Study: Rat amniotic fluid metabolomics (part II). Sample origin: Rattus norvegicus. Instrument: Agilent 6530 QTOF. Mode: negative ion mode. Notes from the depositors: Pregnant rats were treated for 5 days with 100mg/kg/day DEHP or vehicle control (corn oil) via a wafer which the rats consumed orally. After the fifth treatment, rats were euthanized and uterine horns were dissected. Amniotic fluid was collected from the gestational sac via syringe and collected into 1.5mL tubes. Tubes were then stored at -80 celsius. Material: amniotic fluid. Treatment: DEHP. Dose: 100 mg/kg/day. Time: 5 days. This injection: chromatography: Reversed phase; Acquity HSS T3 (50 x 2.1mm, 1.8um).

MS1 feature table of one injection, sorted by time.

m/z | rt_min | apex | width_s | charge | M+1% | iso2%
420.997 | 1.02 | 1.7e3 | 4 | - | - | -
394.074 | 1.03 | 1.8e3 | 4 | - | - | -
289.934 | 1.03 | 1.3e3 | 6 | - | - | -
289.981 | 1.03 | 9.4e2 | 3 | - | - | -
213.889 | 1.04 | 1.7e3 | 12 | - | - | -
215.885 | 1.04 | 1.4e3 | 8 | - | - | -
380.021 | 1.04 | 9.7e2 | 3 | - | - | -
247.041 | 1.05 | 1.8e3 | 7 | - | - | -
217.077 | 1.05 | 1.2e3 | 4 | - | - | -
174.019 | 1.05 | 9.5e2 | 2 | - | - | -
258.949 | 1.06 | 2.4e3 | 4 | - | - | -
85.030 | 1.06 | 1.9e3 | 5 | - | - | -
353.009 | 1.06 | 1.8e3 | 4 | - | - | -
230.961 | 1.06 | 1.7e3 | 7 | - | - | -
165.040 | 1.06 | 1.7e3 | 9 | - | - | -
257.028 | 1.06 | 4.9e3 | 3 | - | - | -
185.007 | 1.06 | 4.1e3 | 4 | - | - | -
176.975 | 1.06 | 3.5e3 | 4 | - | - | -
197.807 | 1.06 | 2.4e3 | 6 | - | - | -
195.810 | 1.06 | 2.0e3 | 6 | - | - | -
99.009 | 1.06 | 1.8e3 | 4 | - | - | -
246.061 | 1.06 | 1.2e3 | 5 | - | - | -
194.989 | 1.06 | 1.2e3 | 6 | - | - | -
368.980 | 1.06 | 1.2e3 | 5 | - | - | -
232.945 | 1.06 | 1.0e3 | 2 | - | - | -
166.013 | 1.07 | 3.4e3 | 9 | - | - | -
342.056 | 1.07 | 2.5e3 | 4 | - | - | -
196.960 | 1.07 | 1.9e3 | 4 | - | - | -
320.075 | 1.07 | 1.9e3 | 5 | - | - | -
206.987 | 1.07 | 1.3e3 | 3 | - | - | -
277.859 | 1.07 | 1.2e3 | 4 | - | - | -
292.961 | 1.07 | 1.1e3 | 4 | - | - | -
139.001 | 1.07 | 9.6e2 | 4 | - | - | -
294.925 | 1.07 | 9.5e2 | 4 | - | - | -
361.092 | 1.08 | 1.2e3 | 3 | - | - | -
199.805 | 1.08 | 1.1e3 | 6 | - | - | -
279.856 | 1.08 | 9.8e2 | 4 | - | - | -
118.942 | 1.08 | 9.5e2 | 6 | - | - | -
171.008 | 1.09 | 1.6e3 | 5 | - | - | -
142.050 | 1.09 | 1.2e3 | 6 | - | - | -
956.978 | 1.09 | 9.3e2 | 34 | - | - | -
293.071 | 1.10 | 1.2e3 | 3 | - | - | -
379.958 | 1.10 | 1.1e3 | 12 | - | - | -
217.031 | 1.11 | 3.5e3 | 6 | - | - | -
92.928 | 1.11 | 1.4e3 | 12 | - | - | -
162.838 | 1.11 | 2.3e3 | 7 | - | - | -
160.841 | 1.12 | 1.9e3 | 11 | - | - | -
218.981 | 1.13 | 1.4e3 | 11 | - | - | -
276.958 | 1.13 | 1.2e3 | 10 | - | - | -
321.992 | 1.13 | 1.0e3 | 6 | - | - | -
244.060 | 1.13 | 9.1e2 | 6 | - | - | -
225.000 | 1.14 | 1.1e3 | 8 | - | - | -
257.818 | 1.14 | 1.0e3 | 9 | - | - | -
197.022 | 1.14 | 1.0e3 | 4 | - | - | -
306.010 | 1.15 | 1.6e3 | 3 | - | - | -
297.992 | 1.15 | 1.2e3 | 4 | - | - | -
131.039 | 1.15 | 1.1e3 | 8 | - | - | -
308.027 | 1.15 | 1.1e3 | 5 | - | - | -
243.955 | 1.16 | 1.4e3 | 6 | - | - | -
102.957 | 1.16 | 9.2e2 | 11 | - | - | -
305.942 | 1.16 | 2.4e3 | 7 | - | - | -
209.064 | 1.16 | 1.5e3 | 22 | - | - | -
307.941 | 1.16 | 1.2e3 | 12 | - | - | -
315.971 | 1.16 | 1.0e3 | 6 | - | - | -
290.874 | 1.17 | 2.6e3 | 4 | - | - | -
288.878 | 1.17 | 2.5e3 | 3 | - | - | -
391.057 | 1.17 | 1.3e3 | 6 | - | - | -
207.049 | 1.17 | 1.2e3 | 4 | - | - | -
257.996 | 1.17 | 9.8e2 | 5 | - | - | -
164.012 | 1.18 | 5.1e3 | 4 | - | - | -
308.097 | 1.18 | 4.3e3 | 6 | 1 | 33 | -
389.050 | 1.18 | 2.7e3 | 6 | - | - | -
399.008 | 1.18 | 2.3e3 | 4 | - | - | -
337.018 | 1.18 | 2.1e3 | 4 | - | - | -
342.045 | 1.18 | 1.9e3 | 7 | 1 | 26 | -
264.013 | 1.18 | 1.2e3 | 5 | - | - | -
430.084 | 1.18 | 1.1e3 | 4 | - | - | -
451.039 | 1.19 | 2.2e3 | 6 | - | - | -
482.116 | 1.19 | 1.4e3 | 5 | - | - | -
268.044 | 1.19 | 1.1e3 | 10 | - | - | -
253.985 | 1.19 | 1.0e3 | 2 | - | - | -
347.052 | 1.19 | 1.0e3 | 4 | - | - | -
393.067 | 1.20 | 1.2e3 | 6 | - | - | -
473.019 | 1.20 | 1.0e3 | 4 | - | - | -
534.146 | 1.20 | 9.2e2 | 6 | - | - | -
88.041 | 1.21 | 1.8e3 | 4 | - | - | -
374.116 | 1.21 | 1.5e3 | 3 | - | - | -
270.967 | 1.21 | 1.2e3 | 6 | - | - | -
159.030 | 1.22 | 1.5e3 | 10 | - | - | -
111.015 | 1.22 | 1.2e3 | 11 | - | - | -
71.014 | 1.22 | 1.2e3 | 3 | - | - | -
198.038 | 1.22 | 1.1e3 | 3 | - | - | -
197.023 | 1.22 | 9.3e2 | 5 | - | - | -
316.040 | 1.23 | 2.6e3 | 15 | - | - | -
293.069 | 1.23 | 1.9e3 | 2 | 1 | 19 | -
360.065 | 1.23 | 1.5e3 | 19 | - | - | -
361.988 | 1.23 | 1.2e3 | 4 | - | - | -
359.977 | 1.23 | 1.0e3 | 3 | - | - | -
155.014 | 1.24 | 3.6e3 | 7 | - | - | -
310.025 | 1.24 | 2.2e3 | 3 | - | - | -
